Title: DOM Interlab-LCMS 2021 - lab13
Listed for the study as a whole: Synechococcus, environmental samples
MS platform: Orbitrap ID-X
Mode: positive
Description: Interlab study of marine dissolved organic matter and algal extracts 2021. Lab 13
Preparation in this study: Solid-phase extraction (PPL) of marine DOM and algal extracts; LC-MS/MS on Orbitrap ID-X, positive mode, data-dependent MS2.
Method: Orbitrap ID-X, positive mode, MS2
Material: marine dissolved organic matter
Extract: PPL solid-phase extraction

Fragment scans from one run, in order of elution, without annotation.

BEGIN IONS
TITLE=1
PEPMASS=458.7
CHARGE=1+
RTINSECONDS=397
305.4 278
347.5 381
365.5 472
375.5 299
379.5 446
393.5 505
393.5 353
397.5 430
407.5 481
407.6 486
411.5 420
425.6 999
425.6 588
443.6 290
END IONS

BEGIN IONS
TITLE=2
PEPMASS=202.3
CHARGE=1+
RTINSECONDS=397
57.1 477
79.1 117
93.2 203
95.1 94
105.2 129
107.2 425
111.2 52
121.2 205
124.2 34
131.2 68
149.2 759
167.3 999
185.3 517
202.3 65
END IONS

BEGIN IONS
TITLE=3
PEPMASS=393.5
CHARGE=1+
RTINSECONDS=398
96.2 999
311.3 221
313.5 118
359.5 175
362.5 130
375.5 133
376.5 135
376.5 109
377.5 117
377.5 181
393.5 180
393.5 224
393.6 212
393.6 214
END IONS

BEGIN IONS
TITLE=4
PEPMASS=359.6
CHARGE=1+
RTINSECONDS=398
107.2 139
122.2 148
133.2 152
135.2 194
149.2 174
161.3 199
164.3 167
176.3 116
196.3 97
205.3 538
265.4 96
325.5 168
343.5 98
359.6 999
END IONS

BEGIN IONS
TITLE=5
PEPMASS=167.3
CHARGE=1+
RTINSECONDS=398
57.1 211
79.1 158
85.0 88
91.1 44
93.2 149
95.1 130
105.2 101
107.2 999
107.2 280
109.2 43
121.2 101
149.2 269
167.2 49
167.3 158
END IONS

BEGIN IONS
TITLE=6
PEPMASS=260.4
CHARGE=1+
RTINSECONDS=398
157.3 159
161.2 167
161.3 180
173.5 133
175.3 139
189.2 999
189.3 204
203.3 163
203.3 377
207.3 505
217.3 149
218.3 132
221.3 190
245.4 139
END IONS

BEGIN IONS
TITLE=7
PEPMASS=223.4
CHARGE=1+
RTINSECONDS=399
93.2 257
95.1 398
109.2 484
114.1 325
123.2 317
135.2 293
137.2 235
151.2 339
163.2 275
163.3 325
165.3 999
205.3 405
223.3 251
223.4 389
END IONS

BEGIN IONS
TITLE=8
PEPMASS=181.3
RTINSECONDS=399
55.1 297
67.1 346
79.1 443
91.1 320
93.2 774
107.2 393
121.2 523
121.2 396
123.2 314
135.2 773
139.2 744
153.2 665
163.2 999
181.3 642
END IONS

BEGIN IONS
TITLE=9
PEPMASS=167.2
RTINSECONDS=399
57.1 85
79.1 76
85.0 60
93.2 69
95.1 86
105.2 44
107.2 999
107.2 123
121.2 48
149.2 108
167.2 45
167.3 66
END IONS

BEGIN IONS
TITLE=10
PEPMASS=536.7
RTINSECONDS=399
173.5 522
441.6 146
473.7 167
501.7 264
501.7 195
502.7 159
505.7 265
519.7 358
520.7 158
536.7 196
536.7 266
536.8 227
536.8 231
536.9 999
END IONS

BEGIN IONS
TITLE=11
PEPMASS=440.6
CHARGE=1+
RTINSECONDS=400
333.5 323
347.5 486
361.5 404
361.5 305
365.5 328
375.5 395
379.5 413
389.5 409
389.5 568
393.5 507
407.5 999
407.6 978
425.6 848
425.6 515
END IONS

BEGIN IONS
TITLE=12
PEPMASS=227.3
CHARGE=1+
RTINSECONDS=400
107.2 903
123.2 33
139.2 41
153.2 337
167.2 999
END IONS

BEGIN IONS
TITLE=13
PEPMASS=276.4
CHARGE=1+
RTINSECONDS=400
69.1 76
107.2 178
111.2 49
116.2 49
125.2 48
153.2 95
153.2 47
167.2 999
171.3 112
208.3 49
227.3 240
241.3 216
276.4 60
276.5 40
END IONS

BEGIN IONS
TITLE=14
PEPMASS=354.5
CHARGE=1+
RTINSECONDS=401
88.1 215
95.2 227
277.4 220
291.4 191
308.5 834
309.5 169
319.4 206
319.5 236
322.4 206
337.5 340
337.5 207
354.5 201
354.5 999
354.6 254
END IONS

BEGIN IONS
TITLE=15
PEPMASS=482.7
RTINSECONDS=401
387.5 359
401.6 327
415.6 326
419.6 331
429.6 548
433.6 410
447.6 362
447.6 999
447.6 425
448.6 353
465.6 861
466.6 436
482.7 438
482.7 542
END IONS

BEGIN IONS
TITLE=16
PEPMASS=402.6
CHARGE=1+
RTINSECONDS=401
247.3 293
289.4 409
307.4 598
321.5 398
325.4 352
335.4 523
339.5 485
349.5 502
353.5 478
367.5 999
367.5 316
385.5 430
402.6 520
402.7 642
END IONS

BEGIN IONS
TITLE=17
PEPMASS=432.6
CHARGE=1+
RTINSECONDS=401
319.4 274
337.5 328
347.5 175
351.5 232
365.5 331
369.5 153
379.5 349
383.5 272
397.5 593
415.6 188
432.6 161
432.6 225
432.7 407
432.7 999
END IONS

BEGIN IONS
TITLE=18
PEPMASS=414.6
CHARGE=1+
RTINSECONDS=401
273.4 299
301.4 319
319.4 449
333.5 411
337.5 302
347.5 360
351.5 475
361.5 399
365.5 429
379.5 999
379.6 351
397.5 733
397.6 267
414.6 273
END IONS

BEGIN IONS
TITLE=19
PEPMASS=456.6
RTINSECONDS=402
315.4 313
343.5 397
361.5 435
375.5 389
379.5 316
389.5 423
393.5 412
403.5 501
403.6 381
407.5 455
421.6 999
421.6 546
439.6 748
456.6 325
END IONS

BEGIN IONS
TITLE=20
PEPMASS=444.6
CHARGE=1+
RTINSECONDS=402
319.4 271
333.5 370
337.5 263
351.5 355
351.5 429
361.5 355
365.5 300
365.5 336
379.5 298
379.5 492
393.5 601
397.5 378
411.5 328
411.6 999
END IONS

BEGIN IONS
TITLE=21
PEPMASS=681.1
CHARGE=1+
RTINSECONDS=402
87.1 77
89.1 355
109.2 61
117.2 999
118.2 54
133.2 335
161.2 108
173.5 170
177.3 115
664.0 121
665.0 65
681.0 56
681.0 58
681.1 236
END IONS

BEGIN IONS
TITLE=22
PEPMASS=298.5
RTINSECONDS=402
107.2 82
111.2 79
173.5 82
175.2 89
189.3 85
207.3 79
207.3 93
221.3 106
235.4 82
249.4 89
263.4 139
281.4 172
298.5 182
298.5 999
END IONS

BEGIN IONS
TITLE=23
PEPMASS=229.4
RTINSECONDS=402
81.2 369
83.2 79
85.1 82
107.2 170
109.2 999
111.2 102
123.2 253
123.2 191
135.2 248
169.3 390
175.3 91
184.4 105
193.3 139
229.3 85
END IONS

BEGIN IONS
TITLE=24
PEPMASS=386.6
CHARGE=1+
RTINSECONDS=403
245.4 341
273.4 385
291.4 538
305.4 509
309.4 328
319.4 429
323.5 364
333.5 493
337.5 453
351.5 316
351.5 999
369.5 387
369.5 712
386.6 733
END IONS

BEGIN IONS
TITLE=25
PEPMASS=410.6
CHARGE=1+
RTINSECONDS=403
287.4 276
301.4 315
315.4 377
329.5 449
333.5 309
343.5 333
347.5 533
357.5 318
361.5 383
375.5 962
393.5 286
393.5 999
410.6 393
410.6 718
END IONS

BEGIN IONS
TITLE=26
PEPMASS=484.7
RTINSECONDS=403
389.5 319
403.5 410
403.6 338
417.5 328
417.6 380
421.6 294
431.6 337
431.6 561
435.6 408
449.6 742
449.6 999
467.6 537
467.7 550
484.7 897
END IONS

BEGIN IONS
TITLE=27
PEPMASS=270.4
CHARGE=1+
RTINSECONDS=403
136.2 187
150.2 37
152.3 40
154.2 117
164.2 40
168.3 32
178.3 40
180.3 230
193.3 38
196.3 999
210.3 237
238.3 163
270.4 308
270.5 35
END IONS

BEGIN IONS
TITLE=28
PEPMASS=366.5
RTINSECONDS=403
229.3 378
271.4 388
289.4 399
303.4 404
331.4 414
331.5 508
334.5 419
349.5 725
349.5 588
366.5 854
366.6 842
366.6 380
366.6 741
366.6 999
END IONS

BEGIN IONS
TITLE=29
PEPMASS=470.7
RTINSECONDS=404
357.5 63
375.5 79
389.5 75
396.6 84
403.5 94
407.6 69
417.6 106
421.6 73
435.6 76
435.6 225
436.6 62
453.6 63
453.6 132
470.7 999
END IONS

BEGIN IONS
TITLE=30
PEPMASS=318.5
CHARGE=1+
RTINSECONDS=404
59.1 82
96.2 56
101.2 459
114.2 999
115.2 35
173.5 35
200.3 182
232.4 56
283.4 34
300.5 168
318.5 49
318.5 66
318.5 146
318.6 168
END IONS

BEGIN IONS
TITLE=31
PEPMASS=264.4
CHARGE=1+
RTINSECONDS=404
160.2 43
161.3 34
177.3 38
186.3 116
204.3 999
219.3 39
232.3 52
246.4 56
264.4 499
264.4 53
264.5 77
END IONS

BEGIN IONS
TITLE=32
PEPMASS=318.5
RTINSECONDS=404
59.1 83
96.2 41
101.2 470
114.2 999
200.3 213
232.4 39
255.4 34
283.4 42
300.5 180
318.4 54
318.5 76
318.5 73
318.5 189
318.6 253
END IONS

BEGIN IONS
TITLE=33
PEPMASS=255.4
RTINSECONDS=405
107.2 180
111.2 200
119.2 999
121.2 819
135.2 256
149.2 194
163.2 649
177.3 500
181.3 733
195.3 566
205.3 224
223.3 340
224.3 178
237.3 371
END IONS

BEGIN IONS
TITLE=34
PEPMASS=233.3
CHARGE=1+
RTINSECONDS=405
87.1 200
145.2 41
147.2 598
161.2 76
173.3 54
173.5 141
187.3 40
201.3 39
215.3 31
233.3 999
233.3 75
233.4 39
233.4 41
233.4 32
END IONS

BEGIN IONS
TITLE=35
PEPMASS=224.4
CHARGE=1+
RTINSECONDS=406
55.1 177
57.1 298
83.2 62
89.1 999
93.2 50
101.2 84
107.2 33
114.1 30
130.2 35
133.2 282
145.3 124
151.2 368
207.4 402
224.4 88
END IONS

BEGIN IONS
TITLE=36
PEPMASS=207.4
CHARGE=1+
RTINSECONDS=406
55.1 280
56.1 143
57.1 507
58.1 352
85.0 999
89.1 957
90.2 614
103.1 184
126.1 189
133.2 80
134.2 98
144.1 144
150.2 124
152.3 91
END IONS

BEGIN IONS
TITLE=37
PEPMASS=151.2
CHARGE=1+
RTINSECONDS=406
55.1 76
67.1 326
79.1 42
81.2 112
89.1 704
93.2 103
95.1 54
95.2 451
105.2 47
123.2 999
141.2 255
151.2 272
151.2 50
END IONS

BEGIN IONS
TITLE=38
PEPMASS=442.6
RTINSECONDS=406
347.5 367
347.5 284
361.5 303
375.5 312
379.5 418
389.5 286
389.5 413
393.5 337
393.5 287
407.5 999
407.6 712
425.6 571
425.6 481
442.6 329
END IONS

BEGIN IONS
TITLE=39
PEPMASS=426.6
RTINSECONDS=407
127.2 460
199.2 999
217.3 529
331.4 267
343.3 704
345.5 282
359.5 225
361.3 284
363.5 246
377.5 282
391.5 569
391.6 325
409.6 560
426.6 334
END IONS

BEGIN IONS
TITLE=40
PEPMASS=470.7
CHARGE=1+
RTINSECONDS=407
359.5 354
377.5 451
391.5 374
391.6 330
405.5 475
405.6 456
409.6 333
419.5 409
419.6 582
423.5 400
437.6 909
437.6 999
455.6 519
455.6 439
END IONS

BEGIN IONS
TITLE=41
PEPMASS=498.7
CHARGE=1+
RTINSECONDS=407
385.5 391
403.5 482
417.6 405
421.6 352
431.6 476
435.6 368
445.6 416
445.6 549
449.6 475
463.6 999
463.7 745
464.6 382
481.6 644
481.7 423
END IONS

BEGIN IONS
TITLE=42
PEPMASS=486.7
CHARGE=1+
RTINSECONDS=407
117.2 999
118.2 33
161.2 128
375.5 31
421.5 36
421.6 47
435.6 49
453.6 41
453.6 61
END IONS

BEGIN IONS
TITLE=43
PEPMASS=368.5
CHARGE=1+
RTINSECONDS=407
231.3 434
245.4 381
273.4 479
287.4 515
291.4 481
305.4 710
319.4 528
333.5 833
333.5 373
351.5 999
368.5 364
368.5 660
368.6 475
368.6 750
END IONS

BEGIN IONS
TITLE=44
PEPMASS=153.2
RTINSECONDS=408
55.1 445
55.1 52
79.1 203
81.2 47
83.1 90
93.2 53
95.1 57
97.2 641
111.2 41
125.2 999
125.2 102
143.2 352
153.2 175
153.2 173
END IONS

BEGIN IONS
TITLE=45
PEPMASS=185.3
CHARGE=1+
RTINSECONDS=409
55.1 181
79.1 92
83.1 83
85.0 36
97.2 999
107.2 34
111.2 357
125.2 994
143.2 150
153.2 303
157.2 40
167.3 32
END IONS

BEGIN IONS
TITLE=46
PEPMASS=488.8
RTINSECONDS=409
89.1 33
117.2 999
118.2 56
161.2 118
375.5 34
393.5 39
421.5 50
421.6 52
425.6 33
435.6 42
439.6 38
453.6 70
453.6 65
488.8 180
END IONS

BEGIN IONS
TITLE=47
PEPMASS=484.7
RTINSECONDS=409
173.5 368
389.5 365
403.5 347
403.6 474
417.5 385
417.6 434
431.6 629
435.6 371
449.6 876
449.6 999
450.6 358
467.6 499
467.7 477
484.7 649
END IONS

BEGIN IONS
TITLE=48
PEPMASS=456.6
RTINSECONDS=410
315.4 248
343.5 292
361.5 490
375.5 341
379.5 250
389.5 391
393.5 438
403.5 432
403.6 337
407.5 443
421.6 999
421.6 543
439.6 609
439.6 251
END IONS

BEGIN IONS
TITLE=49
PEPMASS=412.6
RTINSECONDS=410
317.5 339
331.5 459
349.5 393
359.5 452
363.5 378
377.5 999
380.5 336
395.6 810
412.6 442
END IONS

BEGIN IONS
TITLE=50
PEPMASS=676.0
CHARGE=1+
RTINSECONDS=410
156.3 12
176.3 140
177.3 18
206.3 30
234.3 11
354.5 29
601.9 236
602.9 108
658.1 19
659.1 12
676.0 999
676.1 44
END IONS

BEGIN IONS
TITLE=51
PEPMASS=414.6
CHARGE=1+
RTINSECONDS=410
273.4 229
319.4 376
333.5 343
337.5 282
347.5 376
351.5 345
361.5 326
361.5 262
365.5 423
379.5 999
379.6 330
397.5 639
414.6 264
414.6 238
END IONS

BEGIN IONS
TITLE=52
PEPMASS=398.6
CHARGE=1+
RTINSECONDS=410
285.4 272
303.4 430
317.5 443
321.5 298
331.4 300
335.5 482
345.5 334
349.5 419
363.5 999
363.5 257
381.5 907
398.6 375
398.6 261
398.7 331
END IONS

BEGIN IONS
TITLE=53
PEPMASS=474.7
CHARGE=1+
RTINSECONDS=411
319.4 357
361.5 397
379.5 616
393.5 549
407.5 633
411.6 340
421.6 661
421.6 467
425.6 619
439.6 999
439.6 569
457.6 418
474.7 426
474.8 517
END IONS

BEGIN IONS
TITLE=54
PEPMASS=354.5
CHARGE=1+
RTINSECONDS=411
80.1 121
88.1 245
95.2 200
140.2 70
166.3 73
175.3 84
202.3 131
203.3 80
205.3 65
234.4 117
262.4 140
294.5 600
295.5 84
354.5 999
END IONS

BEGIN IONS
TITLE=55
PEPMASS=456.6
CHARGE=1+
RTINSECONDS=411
317.5 236
345.5 360
363.5 395
373.5 280
377.5 461
391.5 440
395.6 238
405.6 467
409.6 364
423.5 387
423.6 999
423.6 244
424.6 253
441.6 473
END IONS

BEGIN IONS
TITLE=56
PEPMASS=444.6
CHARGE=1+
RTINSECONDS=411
303.4 263
331.4 413
349.5 427
363.5 391
367.5 220
377.5 533
381.5 318
391.5 431
391.6 264
395.5 456
409.6 999
409.6 357
427.6 435
444.7 238
END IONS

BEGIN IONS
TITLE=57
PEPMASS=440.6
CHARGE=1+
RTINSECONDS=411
345.5 416
359.5 414
363.5 259
373.5 320
377.5 426
387.5 392
391.5 493
405.5 288
405.6 999
405.6 344
423.5 290
423.6 849
424.6 230
440.6 425
END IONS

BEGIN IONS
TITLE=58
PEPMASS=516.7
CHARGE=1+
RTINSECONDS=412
173.5 396
389.5 367
403.5 402
421.6 509
431.6 408
435.6 442
449.6 395
449.6 708
463.6 657
463.7 511
467.6 535
481.6 999
481.7 523
482.7 471
END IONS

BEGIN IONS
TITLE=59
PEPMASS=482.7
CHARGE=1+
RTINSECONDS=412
273.4 317
387.5 376
401.6 378
419.6 338
429.6 417
429.6 322
433.6 400
447.6 999
447.6 489
448.6 319
465.6 738
482.7 518
482.7 375
482.8 545
END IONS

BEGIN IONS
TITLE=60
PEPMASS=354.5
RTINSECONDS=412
80.1 109
88.1 233
95.2 187
140.2 63
166.3 85
175.3 83
202.3 133
203.3 92
230.3 68
234.4 111
262.4 150
294.5 615
322.5 70
354.5 999
END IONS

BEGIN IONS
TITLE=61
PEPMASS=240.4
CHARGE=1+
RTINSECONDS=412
95.1 495
99.1 637
109.2 302
119.2 480
121.2 377
123.2 268
145.2 340
147.2 282
159.3 204
163.3 726
181.3 357
187.3 225
205.3 999
223.4 631
END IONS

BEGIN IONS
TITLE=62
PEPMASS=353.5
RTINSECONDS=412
80.1 173
88.1 386
95.2 264
161.3 112
166.3 107
175.3 151
202.3 242
203.3 129
205.3 100
230.3 102
234.4 225
262.4 256
294.5 999
322.5 98
END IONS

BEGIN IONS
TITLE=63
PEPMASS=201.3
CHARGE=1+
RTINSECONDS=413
67.1 69
81.2 213
95.2 556
105.2 99
109.2 107
123.2 999
133.2 73
141.2 130
151.2 976
155.3 170
169.3 62
173.5 59
183.3 95
201.3 185
END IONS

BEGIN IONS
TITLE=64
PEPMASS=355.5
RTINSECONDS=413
80.1 77
88.1 207
95.2 104
96.2 65
176.3 55
203.3 105
235.4 73
263.4 100
294.5 84
295.5 531
321.5 109
323.5 60
339.5 108
355.5 999
END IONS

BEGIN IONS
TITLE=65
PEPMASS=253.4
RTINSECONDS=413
119.2 64
133.2 131
147.2 80
147.3 66
165.3 70
175.2 78
179.3 89
193.3 126
193.3 167
193.3 71
221.3 999
235.4 89
253.4 92
253.4 193
END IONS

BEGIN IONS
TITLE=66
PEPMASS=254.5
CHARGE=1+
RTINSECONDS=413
69.1 999
101.2 913
118.2 553
124.2 74
177.3 109
184.3 107
186.3 455
195.3 103
198.3 209
222.3 88
236.4 139
254.4 128
254.4 152
254.5 792
END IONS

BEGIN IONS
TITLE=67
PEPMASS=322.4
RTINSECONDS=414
173.5 230
217.3 280
217.3 218
230.3 190
262.4 275
287.4 221
290.4 426
290.4 336
304.5 226
305.4 543
322.4 457
322.5 978
322.5 679
322.6 999
END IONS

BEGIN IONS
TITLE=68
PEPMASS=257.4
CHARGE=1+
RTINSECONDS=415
55.1 251
93.2 415
121.2 812
137.2 481
147.2 409
147.2 330
149.2 237
165.2 857
165.3 440
175.2 215
179.2 301
193.2 999
207.3 321
225.3 730
END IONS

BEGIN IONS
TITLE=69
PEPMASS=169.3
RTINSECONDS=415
67.1 145
79.1 132
81.2 410
91.1 113
95.1 210
95.2 294
105.2 125
109.2 703
123.2 999
127.2 149
137.2 181
141.2 222
151.2 230
169.3 620
END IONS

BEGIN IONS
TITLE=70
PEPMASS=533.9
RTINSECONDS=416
87.1 179
89.1 999
117.2 922
118.2 233
133.2 849
173.5 417
177.3 342
221.4 240
481.6 210
499.7 184
516.7 184
533.7 222
533.8 415
533.8 320
END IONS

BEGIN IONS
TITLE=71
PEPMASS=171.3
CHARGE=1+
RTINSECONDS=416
55.1 330
56.1 43
72.1 824
79.1 29
83.2 254
84.2 33
89.2 615
98.2 46
107.2 25
108.2 46
125.2 33
126.2 42
171.3 46
171.3 999
END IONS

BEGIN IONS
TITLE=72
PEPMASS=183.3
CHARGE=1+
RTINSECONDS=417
55.1 37
67.1 68
81.2 79
95.2 158
105.2 134
109.2 139
114.1 43
123.2 999
133.2 47
141.2 34
142.3 106
151.2 162
165.3 46
183.3 273
END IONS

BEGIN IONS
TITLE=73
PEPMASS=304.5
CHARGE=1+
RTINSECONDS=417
107.2 45
135.3 45
169.3 50
182.3 98
191.3 42
204.4 191
213.3 43
243.4 40
245.4 54
304.4 43
304.5 53
304.5 111
304.5 999
304.6 63
END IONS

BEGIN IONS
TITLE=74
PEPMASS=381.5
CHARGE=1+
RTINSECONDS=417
257.4 381
287.4 360
301.4 455
303.4 436
319.5 461
347.5 431
347.5 813
349.5 419
350.5 428
363.5 347
364.5 394
365.5 420
365.5 999
381.5 552
END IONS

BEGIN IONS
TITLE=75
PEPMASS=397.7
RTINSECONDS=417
275.4 131
303.4 205
317.5 213
321.5 138
331.4 166
335.5 243
345.5 229
349.5 191
363.5 561
363.5 176
379.6 297
380.5 131
381.5 490
397.7 999
END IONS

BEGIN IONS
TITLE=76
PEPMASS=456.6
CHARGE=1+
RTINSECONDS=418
315.4 326
361.5 600
375.5 410
389.5 420
393.5 434
403.5 488
403.6 423
407.5 563
421.6 999
421.6 711
439.6 773
439.6 358
456.6 354
456.7 685
END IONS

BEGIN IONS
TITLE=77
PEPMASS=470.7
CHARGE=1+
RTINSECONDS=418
315.4 240
357.5 349
375.5 423
389.5 350
403.5 532
407.6 296
417.6 432
417.6 251
421.6 397
435.6 999
435.6 349
436.6 323
453.6 474
470.7 317
END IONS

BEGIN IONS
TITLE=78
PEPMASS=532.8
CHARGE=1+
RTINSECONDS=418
89.1 63
117.2 999
118.2 82
133.2 42
161.2 128
465.6 55
465.6 43
479.6 47
479.7 43
497.7 82
497.7 41
532.7 52
532.8 34
532.8 249
END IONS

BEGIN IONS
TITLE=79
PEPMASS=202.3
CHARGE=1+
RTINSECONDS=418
55.1 340
67.1 82
79.1 113
81.2 67
83.2 232
97.2 496
107.2 334
124.2 117
125.2 480
135.2 185
142.3 156
152.3 69
153.2 174
170.3 999
END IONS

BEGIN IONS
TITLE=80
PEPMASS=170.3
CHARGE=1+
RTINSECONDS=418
55.1 999
57.1 229
67.1 199
79.1 435
81.2 176
83.2 551
97.2 586
107.2 532
124.2 355
125.2 512
135.2 213
142.3 252
152.3 190
170.3 402
END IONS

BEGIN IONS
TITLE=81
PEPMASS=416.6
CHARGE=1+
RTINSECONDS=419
111.2 102
137.2 217
155.2 510
167.2 135
195.3 281
213.3 147
227.3 208
245.3 999
246.3 79
349.5 70
363.5 64
381.5 143
399.6 148
416.7 65
END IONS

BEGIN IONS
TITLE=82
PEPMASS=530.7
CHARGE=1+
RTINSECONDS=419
89.1 42
117.2 999
118.2 40
133.2 34
161.2 144
405.5 37
419.5 35
437.6 45
447.6 41
465.6 61
479.6 36
479.7 47
497.7 49
497.7 62
END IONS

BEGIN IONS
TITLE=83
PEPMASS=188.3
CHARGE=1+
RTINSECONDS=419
55.1 367
67.1 89
79.1 162
81.2 79
83.2 279
97.2 422
107.2 358
124.2 170
125.2 405
135.2 211
142.3 193
152.3 193
153.2 180
170.3 999
END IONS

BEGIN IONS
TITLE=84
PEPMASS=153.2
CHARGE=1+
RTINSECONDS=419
55.1 264
67.1 142
79.1 776
81.2 254
91.1 137
93.2 266
95.1 160
97.2 137
107.2 681
111.2 154
125.2 169
125.2 724
135.2 277
153.2 999
END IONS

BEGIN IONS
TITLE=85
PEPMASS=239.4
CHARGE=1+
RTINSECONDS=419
109.2 537
111.2 659
121.2 864
123.2 503
133.2 527
137.2 677
157.3 406
161.3 443
175.3 958
179.3 862
193.3 999
203.3 822
221.3 849
239.4 741
END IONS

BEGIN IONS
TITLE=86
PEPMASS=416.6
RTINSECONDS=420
111.2 121
137.2 200
155.2 521
167.2 137
195.3 324
213.3 149
227.3 255
245.3 999
246.3 101
303.4 101
363.5 108
381.5 210
399.6 174
416.7 188
END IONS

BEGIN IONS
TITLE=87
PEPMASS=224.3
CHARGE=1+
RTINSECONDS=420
79.1 59
93.2 147
114.1 180
121.2 61
123.2 141
142.1 90
164.2 47
165.2 97
165.3 46
183.3 148
192.3 43
206.3 61
208.3 71
224.3 999
END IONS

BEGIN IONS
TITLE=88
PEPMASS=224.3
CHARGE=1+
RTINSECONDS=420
79.1 87
91.1 53
93.2 186
114.1 272
121.2 89
123.2 162
142.1 126
160.1 67
164.3 57
165.2 143
165.3 60
183.3 193
192.3 57
224.3 999
END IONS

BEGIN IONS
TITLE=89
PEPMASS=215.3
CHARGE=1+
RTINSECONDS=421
79.1 591
99.1 677
105.2 250
109.2 277
119.2 416
123.2 360
133.2 786
137.2 900
151.2 214
151.3 788
165.3 999
179.3 556
183.3 178
215.3 191
END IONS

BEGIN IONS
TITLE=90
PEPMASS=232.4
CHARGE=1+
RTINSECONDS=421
99.1 398
106.1 214
119.2 308
133.2 454
137.2 482
151.3 458
165.3 999
179.3 394
183.3 293
197.3 326
215.3 492
232.3 193
232.4 178
232.4 670
END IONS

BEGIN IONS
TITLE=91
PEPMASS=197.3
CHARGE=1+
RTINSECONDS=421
79.1 151
81.2 138
91.1 144
93.2 151
95.2 180
105.2 139
119.2 222
121.2 999
123.2 532
133.2 159
137.2 722
151.3 122
165.3 724
179.3 166
END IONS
